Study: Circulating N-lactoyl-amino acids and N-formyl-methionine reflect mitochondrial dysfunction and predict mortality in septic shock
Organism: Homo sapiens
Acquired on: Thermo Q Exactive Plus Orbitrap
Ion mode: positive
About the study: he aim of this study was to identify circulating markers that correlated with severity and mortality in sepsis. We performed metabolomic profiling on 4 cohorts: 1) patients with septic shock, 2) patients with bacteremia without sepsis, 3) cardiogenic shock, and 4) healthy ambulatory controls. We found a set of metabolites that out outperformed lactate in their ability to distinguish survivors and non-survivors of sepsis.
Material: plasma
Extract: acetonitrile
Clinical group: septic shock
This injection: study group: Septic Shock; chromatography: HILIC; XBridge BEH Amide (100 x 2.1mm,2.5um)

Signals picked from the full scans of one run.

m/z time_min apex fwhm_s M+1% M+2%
143.118 4.95 1.3e5 8 - -
113.035 4.95 1.2e5 5 - -
767.348 4.95 9.7e4 6 - -
205.121 4.97 1.4e6 8 - -
379.138 4.97 4.3e5 7 - -
167.031 4.97 4.0e5 7 - -
347.217 4.97 3.7e5 5 - -
420.014 4.97 2.7e5 5 - -
545.029 4.97 1.9e5 5 - -
180.102 4.97 1.4e5 6 - -
97.040 4.97 1.0e5 23 - -
163.978 4.97 8.9e4 7 - -
146.081 4.99 1.3e6 9 - -
410.257 4.99 1.2e6 5 - -
145.049 4.99 7.9e5 8 - -
102.091 4.99 4.5e5 31 - -
241.085 4.99 3.6e5 3 - -
321.202 4.99 3.2e5 6 - -
100.112 4.99 2.8e5 9 - -
251.136 4.99 2.3e5 5 - -
608.311 4.99 1.8e5 6 - -
441.996 4.99 1.6e5 5 - -
160.034 5.01 8.0e5 5 - -
508.149 5.01 6.6e5 6 - -
163.048 5.01 3.9e5 6 - -
530.222 5.01 3.8e5 8 - -
262.069 5.01 3.0e5 5 - -
316.982 5.01 2.1e5 5 - -
169.986 5.02 1.3e6 9 - -
252.115 5.02 9.9e5 5 - -
266.102 5.02 5.6e5 6 - -
230.152 5.02 4.3e5 7 - -
623.211 5.02 2.2e5 5 - -
256.300 5.02 1.3e5 12 - -
227.063 5.04 1.3e6 6 - -
162.112 5.04 8.7e5 6 - -
180.049 5.04 7.0e5 6 - -
231.134 5.04 7.0e5 6 - -
189.087 5.04 5.4e5 6 - -
381.165 5.04 5.1e5 7 - -
282.131 5.04 4.6e5 3 - -
228.086 5.04 4.4e5 6 - -
255.095 5.04 4.2e5 3 - -
347.095 5.04 4.1e5 5 - -
304.058 5.04 3.8e5 6 - -
307.065 5.04 3.4e5 5 - -
206.102 5.04 2.0e5 10 - -
359.124 5.04 2.0e5 16 - -
459.123 5.04 1.9e5 5 - -
71.072 5.04 1.9e5 3 - -
126.091 5.04 1.4e5 20 - -
221.042 5.06 1.4e6 6 - -
230.133 5.06 1.1e6 8 - -
530.131 5.06 8.3e5 7 - -
131.082 5.06 6.2e5 6 - -
304.150 5.06 6.0e5 6 - -
158.092 5.06 5.8e5 6 - -
175.108 5.06 5.6e5 7 - -
176.128 5.06 5.3e5 7 - -
393.117 5.06 3.9e5 6 - -
443.166 5.06 3.7e5 12 - -
292.150 5.06 2.9e5 5 - -
221.063 5.06 2.9e5 12 - -
278.123 5.06 2.2e5 6 - -
138.068 5.06 1.7e5 8 - -
304.025 5.06 1.5e5 6 - -
71.062 5.06 1.4e5 8 - -
116.029 5.08 1.4e6 6 - -
197.053 5.08 1.2e6 7 - -
173.092 5.08 1.1e6 9 - -
364.128 5.08 1.1e6 5 - -
281.099 5.08 9.9e5 6 - -
413.123 5.08 9.6e5 5 - -
116.080 5.08 9.5e5 7 - -
160.108 5.08 8.3e5 5 - -
478.089 5.08 7.3e5 6 19 -
350.084 5.08 6.3e5 9 - -
579.151 5.08 4.8e5 5 - -
98.060 5.08 4.3e5 13 - -
397.122 5.08 3.1e5 12 - -
245.150 5.08 3.1e5 21 - -
269.124 5.08 2.9e5 6 - -
395.155 5.08 1.1e5 6 - -
519.104 5.10 1.2e6 5 - -
118.122 5.10 1.1e6 10 - -
287.021 5.10 9.9e5 5 - -
182.048 5.10 9.9e5 8 - -
117.078 5.10 7.0e5 7 - -
139.050 5.10 5.0e5 7 - -
178.053 5.10 4.9e5 8 - -
660.164 5.10 4.7e5 7 115 -
509.163 5.10 4.1e5 5 - -
230.113 5.10 3.5e5 8 - -
648.334 5.10 3.5e5 5 - -
567.277 5.10 3.5e5 5 - -
288.180 5.10 2.9e5 7 - -
161.128 5.10 2.5e5 10 - -
558.162 5.10 2.4e5 8 - -
188.070 5.10 2.2e5 10 - -
145.097 5.10 2.1e5 20 - -
323.100 5.10 1.1e5 10 - -
333.176 5.12 1.5e6 5 - -
165.055 5.12 1.4e6 10 11 -
201.098 5.12 1.2e6 6 - -
126.066 5.12 1.0e6 7 - -
217.093 5.12 8.9e5 6 - -
177.087 5.12 3.6e5 9 - -
416.264 5.12 3.4e5 6 - -
203.139 5.12 3.2e5 7 - -
433.127 5.12 2.8e5 6 - -
273.058 5.12 2.0e5 5 - -
217.118 5.12 1.8e5 12 - -
261.088 5.12 1.7e5 8 - -
262.139 5.12 1.1e5 6 - -
438.096 5.12 1.1e5 6 - -
122.081 5.14 1.4e6 20 - -
316.107 5.14 1.4e6 6 13 -
111.092 5.14 1.1e6 6 - -
159.076 5.14 1.0e6 6 - -
114.055 5.14 9.8e5 10 - -
451.100 5.14 8.9e5 7 17 -
319.107 5.14 8.6e5 6 - -
168.077 5.14 8.0e5 6 - -
112.050 5.14 7.9e5 6 - -
110.071 5.14 6.7e5 6 - -
86.060 5.14 6.6e5 10 - -
110.084 5.14 5.9e5 6 - -
272.076 5.14 5.7e5 6 - -
271.074 5.14 5.3e5 13 - -
156.077 5.14 4.9e5 17 - -
232.052 5.14 4.3e5 7 - -
84.044 5.14 4.2e5 19 - -
155.081 5.14 4.0e5 7 - -
158.038 5.14 3.8e5 5 - -
99.044 5.14 3.6e5 6 - -
129.054 5.14 3.2e5 5 - -
109.076 5.14 3.2e5 7 - -
772.208 5.14 3.0e5 5 - -
96.044 5.14 2.8e5 14 - -
186.076 5.14 2.8e5 9 - -
177.033 5.14 2.7e5 8 - -
205.097 5.14 2.6e5 12 - -
221.113 5.14 2.5e5 5 - -
126.055 5.14 2.4e5 6 - -
333.144 5.14 2.3e5 6 - -
113.071 5.14 2.3e5 10 - -
115.087 5.14 2.2e5 10 - -
758.569 5.14 1.7e5 16 63 -
187.071 5.14 1.7e5 6 - -
760.583 5.14 1.6e5 8 - -
528.206 5.14 1.5e5 8 - -
466.196 5.14 1.5e5 6 - -
158.058 5.14 1.4e5 6 - -
662.162 5.14 1.3e5 8 - -
565.113 5.14 1.3e5 5 - -
186.087 5.14 1.1e5 7 - -
158.081 5.14 1.1e5 9 - -
150.058 5.16 1.5e6 8 - -
115.050 5.16 1.5e6 6 - -
208.069 5.16 1.2e6 10 - -
81.045 5.16 1.1e6 6 - -
122.027 5.16 8.0e5 6 - -
194.048 5.16 7.9e5 9 - -
334.093 5.16 7.7e5 5 - -
120.081 5.16 6.5e5 9 - -
184.072 5.16 6.2e5 7 - -
219.026 5.16 5.8e5 13 - -
150.077 5.16 5.8e5 7 - -
90.055 5.16 5.4e5 6 - -
142.063 5.16 5.4e5 9 - -
395.133 5.16 5.3e5 6 - -
383.115 5.16 5.1e5 12 - -
391.101 5.16 5.1e5 12 - -
119.016 5.16 4.2e5 6 - -
144.066 5.16 3.6e5 14 - -
250.054 5.16 3.6e5 8 - -
389.136 5.16 3.4e5 13 - -
329.157 5.16 3.4e5 10 - -
89.042 5.16 3.4e5 8 - -
294.100 5.16 3.3e5 5 - -
119.049 5.16 3.1e5 9 - -
331.128 5.16 3.0e5 6 - -
152.071 5.16 2.7e5 7 - -
145.108 5.16 2.6e5 9 - -
454.600 5.16 2.2e5 6 - -
191.106 5.16 2.2e5 6 - -
104.053 5.16 1.9e5 12 - -
87.044 5.16 1.9e5 8 - -
390.105 5.16 1.8e5 9 - -
158.045 5.16 1.7e5 5 - -
125.071 5.16 1.3e5 19 - -
112.076 5.16 1.2e5 19 - -
799.220 5.18 1.3e6 6 - -
477.150 5.18 1.3e6 8 23 -
166.086 5.18 1.0e6 10 13 -
250.099 5.18 9.4e5 12 - -
370.063 5.18 8.7e5 6 - -
161.092 5.18 7.3e5 7 - -
365.105 5.18 6.1e5 5 - -
260.058 5.18 5.5e5 8 - -
